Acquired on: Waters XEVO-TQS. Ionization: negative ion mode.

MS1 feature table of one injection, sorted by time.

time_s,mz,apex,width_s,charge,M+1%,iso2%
497,190.714,6.2e6,18,-,-,-
497,164.978,3.8e6,24,-,-,-
497,133.094,1.7e6,34,-,-,-
497,255.630,1.2e6,16,-,-,-
499,165.170,4.4e6,32,-,-,-
499,303.451,1.9e6,11,-,-,-
499,304.028,1.9e6,26,-,-,-
502,208.064,1.9e6,61,-,-,-
502,118.945,1.7e6,29,-,-,-
502,137.000,1.1e6,24,-,-,-
504,292.633,2.2e6,53,-,-,-
504,155.118,1.4e6,13,-,-,-
507,194.555,3.9e6,40,-,-,-
507,95.320,2.9e6,11,-,-,-
507,125.540,2.6e6,24,-,-,-
507,154.990,2.1e6,76,-,-,-
510,292.377,2.2e6,24,-,-,-
510,295.001,2.0e6,82,-,-,-
510,305.948,1.8e6,18,-,-,-
510,301.403,1.6e6,26,-,-,-
510,292.441,1.5e6,61,-,-,-
510,175.157,1.5e6,11,-,-,-
512,201.086,1.7e6,16,-,-,-
512,292.312,1.1e6,24,-,-,-
515,165.298,2.2e6,40,-,-,-
515,294.361,2.1e6,76,-,-,-
515,310.493,2.1e6,61,-,-,-
515,173.300,1.4e6,76,-,-,-
515,208.960,1.3e6,16,-,-,-
515,264.913,1.1e6,45,-,-,-
515,195.900,1.1e6,21,-,-,-
518,197.116,1.5e6,58,-,-,-
520,172.468,2.4e6,66,-,-,-
520,120.802,1.9e6,37,-,-,-
520,128.165,1.5e6,24,-,-,-
520,312.670,1.3e6,26,-,-,-
523,165.106,3.4e6,42,-,-,-
523,165.234,2.3e6,55,-,-,-
523,201.150,1.6e6,21,-,-,-
523,132.582,1.6e6,18,-,-,-
523,305.756,1.4e6,47,-,-,-
523,115.360,1.3e6,47,-,-,-
523,127.845,1.2e6,26,-,-,-
526,154.734,2.5e6,45,-,-,-
526,154.798,2.4e6,45,-,-,-
526,217.283,1.5e6,18,-,-,-
526,215.234,1.4e6,21,-,-,-
528,172.788,3.6e6,53,-,-,-
528,173.108,2.8e6,76,-,-,-
528,301.339,1.8e6,45,-,-,-
528,303.195,1.7e6,34,-,-,-
528,264.977,1.5e6,37,-,-,-
528,265.041,1.4e6,24,-,-,-
531,292.889,2.1e6,79,-,-,-
531,128.101,1.8e6,34,-,-,-
531,76.753,1.3e6,16,-,-,-
533,155.054,2.0e6,53,-,-,-
533,312.798,1.2e6,24,-,-,-
533,210.945,1.1e6,29,-,-,-
533,76.881,8.0e5,16,-,-,-
536,207.808,2.6e6,21,-,-,-
536,134.887,1.4e6,29,-,-,-
536,76.689,1.1e6,18,-,-,-
539,172.660,3.1e6,55,-,-,-
539,172.404,2.6e6,55,-,-,-
539,196.860,1.9e6,66,-,-,-
539,204.287,1.4e6,29,-,-,-
539,232.647,1.3e6,45,-,-,-
541,95.192,6.7e6,24,-,-,-
541,95.000,6.4e6,103,-,-,-
541,172.852,3.0e6,61,-,-,-
541,118.689,2.7e6,66,-,-,-
544,95.064,5.7e6,100,-,-,-
544,172.596,2.6e6,90,-,-,-
544,126.180,2.5e6,42,-,-,-
544,216.386,1.8e6,18,-,-,-
544,232.775,1.7e6,53,-,-,-
544,305.500,1.4e6,11,-,-,-
544,136.808,1.1e6,21,-,-,-
547,154.862,2.5e6,58,-,-,-
547,154.478,2.2e6,34,-,-,-
547,232.903,2.0e6,45,-,-,-
547,214.274,1.6e6,34,-,-,-
549,94.744,5.3e6,126,-,-,-
549,94.680,5.1e6,150,-,-,-
549,214.914,4.9e6,11,-,-,-
549,94.552,4.6e6,95,-,-,-
549,216.642,3.8e6,18,-,-,-
549,207.680,2.1e6,34,-,-,-
549,208.064,1.9e6,26,-,-,-
549,264.849,1.4e6,26,-,-,-
549,303.259,1.3e6,29,-,-,-
549,197.180,1.2e6,18,-,-,-
552,172.980,3.2e6,79,-,-,-
552,172.724,3.1e6,66,-,-,-
552,118.753,2.9e6,63,-,-,-
552,119.201,2.1e6,153,-,-,-
552,196.668,2.0e6,29,-,-,-
552,118.625,1.9e6,95,-,-,-
552,293.081,1.7e6,21,-,-,-
552,121.186,1.5e6,24,-,-,-
552,208.960,1.4e6,26,-,-,-
554,94.488,5.8e6,74,-,-,-
554,173.172,3.3e6,53,-,-,-
554,294.297,2.6e6,24,-,-,-
554,119.265,2.2e6,34,-,-,-
554,312.542,1.5e6,18,-,-,-
554,286.743,1.3e6,26,-,-,-
557,172.916,3.4e6,71,-,-,-
557,305.628,2.5e6,18,-,-,-
557,172.532,2.3e6,113,-,-,-
557,292.953,2.0e6,82,-,-,-
557,296.474,1.4e6,18,-,-,-
557,227.206,1.2e6,29,-,-,-
560,140.521,1.3e6,21,-,-,-
562,173.044,3.3e6,66,-,-,-
562,154.606,2.0e6,71,-,-,-
562,197.052,1.8e6,50,-,-,-
562,77.073,1.6e6,24,-,-,-
562,303.772,1.5e6,32,-,-,-
565,94.808,5.7e6,121,-,-,-
565,173.236,2.9e6,13,-,-,-
565,154.542,2.8e6,53,-,-,-
565,312.734,2.2e6,58,-,-,-
565,339.621,1.5e6,24,-,-,-
565,294.617,1.2e6,21,-,-,-
568,207.744,2.2e6,47,-,-,-
568,147.179,1.6e6,21,-,-,-
568,294.489,1.5e6,74,-,-,-
568,123.363,1.3e6,29,-,-,-
568,479.043,1.0e6,24,-,-,-
568,77.137,9.4e5,21,-,-,-
570,95.128,6.2e6,113,-,-,-
570,294.937,1.7e6,47,-,-,-
573,94.872,7.5e6,95,-,-,-
573,140.649,2.5e6,8,-,-,-
576,118.561,1.9e6,58,-,-,-
576,292.697,1.5e6,16,-,-,-
578,76.945,2.7e6,55,-,-,-
578,253.133,1.5e6,21,-,-,-
581,94.616,6.8e6,76,-,-,-
581,118.881,2.7e6,40,-,-,-
581,266.577,1.4e6,16,-,-,-
581,691.107,1.1e6,18,-,-,-
583,119.137,3.8e6,42,-,-,-
586,268.882,2.1e6,29,-,-,-
586,296.474,1.5e6,16,-,-,-
586,134.887,1.1e6,13,-,-,-
589,76.753,1.8e6,45,-,-,-
589,212.353,1.5e6,21,-,-,-
591,95.256,3.8e6,87,-,-,-
591,327.330,1.7e6,18,-,-,-
591,253.069,1.7e6,24,-,-,-
591,116.320,1.4e6,18,-,-,-
591,204.223,1.3e6,26,-,-,-
591,264.785,1.3e6,18,-,-,-
594,180.087,2.8e6,18,-,-,-
594,180.023,2.2e6,32,-,-,-
594,266.769,1.8e6,29,-,-,-
594,451.646,1.7e6,21,-,-,-
594,479.235,1.5e6,29,-,-,-
597,94.424,3.6e6,71,-,-,-
597,118.945,3.0e6,13,-,-,-
597,118.817,2.8e6,95,-,-,-
597,125.412,1.8e6,42,-,-,-
597,214.338,1.5e6,21,-,-,-
597,164.914,1.0e6,18,-,-,-
597,421.176,1.0e6,29,-,-,-
599,94.936,5.6e6,113,-,-,-
599,76.817,2.4e6,42,-,-,-
599,326.754,1.4e6,24,-,-,-
599,479.683,1.3e6,26,-,-,-
602,312.798,2.3e6,76,-,-,-
602,280.789,1.8e6,21,-,-,-
602,179.895,1.3e6,47,-,-,-
602,341.349,1.3e6,21,-,-,-
602,196.732,1.0e6,26,-,-,-
605,173.172,2.3e6,34,-,-,-
605,284.694,2.2e6,34,-,-,-
605,212.993,2.2e6,26,-,-,-
605,452.158,2.2e6,16,-,-,-
605,253.005,2.1e6,21,-,-,-
605,479.555,2.0e6,26,-,-,-
607,180.215,3.3e6,87,-,-,-
607,76.625,1.9e6,53,-,-,-
607,252.877,1.8e6,34,-,-,-
610,312.670,2.4e6,84,-,-,-
610,268.754,2.4e6,45,-,-,-
610,281.430,1.6e6,21,-,-,-
610,118.625,1.5e6,21,-,-,-
612,118.753,2.2e6,16,-,-,-
612,227.270,2.2e6,53,-,-,-
612,146.923,2.0e6,37,-,-,-
612,160.944,1.9e6,21,-,-,-
615,280.725,2.2e6,37,-,-,-
615,267.089,1.8e6,21,-,-,-
615,241.354,1.7e6,26,-,-,-
615,299.098,1.6e6,13,-,-,-
618,280.981,3.1e6,55,-,-,-
618,76.753,2.6e6,26,-,-,-
618,256.655,2.2e6,37,-,-,-
618,179.575,1.8e6,29,-,-,-
618,341.093,1.8e6,40,-,-,-
618,267.025,1.5e6,47,-,-,-
620,179.831,2.2e6,55,-,-,-
620,451.774,2.0e6,42,-,-,-
620,477.635,1.9e6,47,-,-,-
620,576.020,1.5e6,34,-,-,-
623,312.542,2.7e6,69,-,-,-
623,327.074,2.6e6,97,-,-,-
623,227.078,2.6e6,42,-,-,-
623,76.689,2.2e6,63,-,-,-
623,118.945,2.2e6,24,-,-,-
623,452.350,2.1e6,29,-,-,-
623,264.913,1.8e6,55,-,-,-
623,253.261,1.6e6,37,-,-,-
626,151.405,3.1e6,53,-,-,-
626,341.221,2.1e6,29,-,-,-
626,212.801,1.7e6,34,-,-,-
626,123.427,1.7e6,42,-,-,-
626,172.596,1.6e6,21,-,-,-
626,146.731,1.6e6,58,-,-,-
626,421.944,1.5e6,42,-,-,-
628,312.478,3.0e6,198,-,-,-
628,227.206,2.8e6,42,-,-,-
628,179.511,2.2e6,58,-,-,-
628,146.667,2.0e6,32,-,-,-
628,126.180,1.4e6,26,-,-,-
631,252.941,1.5e6,42,-,-,-
631,633.436,1.5e6,18,-,-,-
634,632.092,2.4e6,26,-,-,-
634,240.842,2.2e6,21,-,-,-
634,212.737,1.7e6,18,-,-,-
636,298.010,2.2e6,32,-,-,-
636,266.897,2.1e6,69,-,-,-
636,146.795,2.1e6,71,-,-,-
639,284.758,2.5e6,29,-,-,-
639,285.207,2.1e6,21,-,-,-
639,253.326,1.8e6,18,-,-,-
639,266.705,1.5e6,29,-,-,-
641,281.365,2.8e6,137,-,-,-
641,253.133,2.4e6,42,-,-,-
641,327.010,2.3e6,47,-,-,-
641,205.887,2.2e6,29,-,-,-
641,266.769,2.0e6,32,-,-,-
641,205.695,1.8e6,40,-,-,-
641,172.916,1.7e6,32,-,-,-
641,253.390,1.3e6,21,-,-,-
641,576.340,1.2e6,18,-,-,-
644,125.476,3.0e6,55,-,-,-
644,119.137,2.6e6,66,-,-,-
644,227.014,2.4e6,105,-,-,-
644,296.474,2.3e6,45,-,-,-
644,265.041,1.8e6,37,-,-,-
644,327.458,1.8e6,32,-,-,-
644,213.057,1.6e6,21,-,-,-
644,118.753,1.5e6,16,-,-,-
644,281.430,1.4e6,21,-,-,-
644,451.774,1.4e6,24,-,-,-
647,339.941,4.7e6,32,-,-,-
647,253.197,2.4e6,32,-,-,-
647,227.398,2.2e6,47,-,-,-
647,267.154,2.0e6,21,-,-,-
647,451.838,1.9e6,58,-,-,-
647,76.817,1.7e6,16,-,-,-
647,420.919,1.6e6,21,-,-,-
647,159.088,1.5e6,24,-,-,-
649,284.630,3.4e6,158,-,-,-
649,298.138,2.9e6,40,-,-,-
649,452.158,1.9e6,74,-,-,-
649,451.902,1.8e6,63,-,-,-
649,267.025,1.6e6,24,-,-,-
649,223.941,1.5e6,18,-,-,-
652,325.985,7.8e6,45,-,-,-
652,179.703,3.5e6,8,-,-,-
652,281.045,3.4e6,195,-,-,-
652,281.237,3.0e6,55,-,-,-
652,227.142,2.7e6,66,-,-,-
652,452.222,2.5e6,34,-,-,-
652,134.951,2.2e6,21,-,-,-
652,210.176,2.0e6,32,-,-,-
652,632.284,2.0e6,55,-,-,-
652,452.030,2.0e6,47,-,-,-
652,214.914,2.0e6,34,-,-,-
652,297.754,1.7e6,26,-,-,-
652,632.540,1.5e6,34,-,-,-
655,451.262,7.9e6,16,-,-,-
655,269.010,3.3e6,142,-,-,-
655,313.054,2.5e6,171,-,-,-
655,241.226,2.4e6,26,-,-,-
655,421.688,2.4e6,16,-,-,-
655,340.517,2.3e6,53,-,-,-
655,269.138,2.3e6,97,-,-,-
655,269.202,2.3e6,55,-,-,-
655,327.394,2.1e6,40,-,-,-
655,179.767,2.1e6,61,-,-,-
655,452.478,2.0e6,29,-,-,-
655,282.518,1.8e6,13,-,-,-
655,422.328,1.7e6,29,-,-,-
655,480.067,1.6e6,26,-,-,-
655,284.950,1.5e6,40,-,-,-
657,326.561,3.3e6,32,-,-,-
657,326.626,3.0e6,66,-,-,-
657,285.143,2.6e6,24,-,-,-
657,77.009,2.2e6,116,-,-,-
657,203.774,1.8e6,18,-,-,-
657,156.847,1.3e6,21,-,-,-
660,451.646,3.4e6,137,-,-,-
660,479.747,2.8e6,45,-,-,-
660,451.710,2.8e6,76,-,-,-
660,241.098,2.6e6,84,-,-,-
660,326.754,2.5e6,42,-,-,-
660,227.206,2.0e6,29,-,-,-
663,256.655,2.6e6,74,-,-,-
663,240.778,2.0e6,45,-,-,-
665,226.822,2.4e6,21,-,-,-
665,280.917,2.1e6,45,-,-,-
665,285.335,2.1e6,55,-,-,-
665,241.162,1.9e6,40,-,-,-
665,158.896,1.8e6,26,-,-,-
665,421.111,1.4e6,21,-,-,-
668,477.635,3.6e6,203,-,-,-
668,119.009,3.3e6,103,-,-,-
668,298.266,2.7e6,53,-,-,-
668,266.769,2.5e6,40,-,-,-
668,76.881,2.0e6,26,-,-,-
668,480.131,2.0e6,37,-,-,-
668,205.823,1.9e6,32,-,-,-
668,296.474,1.8e6,11,-,-,-
670,297.242,7.3e6,177,-,-,-
670,312.734,3.5e6,32,-,-,-
670,94.424,3.1e6,16,-,-,-
670,280.981,2.9e6,126,-,-,-
670,327.010,2.8e6,166,-,-,-
670,451.966,2.6e6,18,-,-,-
670,452.414,2.3e6,21,-,-,-
670,264.721,1.6e6,32,-,-,-
673,326.946,4.0e6,42,-,-,-
673,297.562,3.4e6,66,-,-,-
673,280.853,2.6e6,129,-,-,-
673,209.600,2.0e6,16,-,-,-
673,421.368,1.6e6,37,-,-,-
673,297.946,1.5e6,37,-,-,-
673,338.468,1.4e6,34,-,-,-
673,204.095,1.4e6,11,-,-,-
676,297.370,7.3e6,166,-,-,-
676,479.363,4.2e6,124,-,-,-
676,180.087,2.7e6,29,-,-,-
676,227.142,2.5e6,40,-,-,-
676,180.279,2.3e6,87,-,-,-
676,269.266,2.2e6,134,-,-,-
676,452.030,2.1e6,34,-,-,-
676,241.290,2.0e6,13,-,-,-
676,253.390,1.7e6,13,-,-,-
676,119.265,1.7e6,32,-,-,-
676,257.167,1.7e6,26,-,-,-
676,214.658,1.5e6,24,-,-,-
678,477.699,5.7e6,50,-,-,-
678,256.526,5.4e6,129,-,-,-
678,340.389,4.5e6,13,-,-,-
678,151.405,2.6e6,26,-,-,-
678,312.990,2.5e6,13,-,-,-
678,76.945,2.4e6,50,-,-,-
678,227.270,2.3e6,18,-,-,-
678,421.752,2.3e6,18,-,-,-
678,240.970,2.1e6,74,-,-,-
678,268.626,1.9e6,13,-,-,-
678,126.180,1.7e6,42,-,-,-
678,266.577,1.6e6,40,-,-,-
678,257.103,1.3e6,29,-,-,-
681,312.542,3.0e6,92,-,-,-
681,212.993,2.1e6,26,-,-,-
681,147.179,2.0e6,69,-,-,-
681,576.276,1.9e6,21,-,-,-
684,180.151,3.2e6,79,-,-,-
684,268.818,3.0e6,124,-,-,-
684,312.926,2.5e6,100,-,-,-
684,212.801,2.1e6,29,-,-,-
684,576.404,1.4e6,21,-,-,-
686,312.862,2.7e6,90,-,-,-
686,280.789,2.3e6,58,-,-,-
686,77.073,2.3e6,113,-,-,-
686,172.852,2.2e6,16,-,-,-
686,313.182,2.2e6,100,-,-,-
686,297.754,1.9e6,21,-,-,-
689,268.946,3.5e6,145,-,-,-
689,209.984,2.8e6,105,-,-,-
689,209.792,2.5e6,50,-,-,-
689,268.754,2.5e6,58,-,-,-
689,118.817,2.2e6,53,-,-,-
689,452.350,1.9e6,21,-,-,-
689,284.950,1.7e6,18,-,-,-
692,297.306,7.6e6,203,-,-,-
692,311.966,4.8e6,134,-,-,-
692,340.133,4.1e6,190,-,-,-
692,340.453,2.9e6,216,-,-,-
692,576.340,2.2e6,34,-,-,-
692,227.334,2.1e6,58,-,-,-
692,210.112,2.1e6,66,-,-,-
692,226.950,2.0e6,71,-,-,-
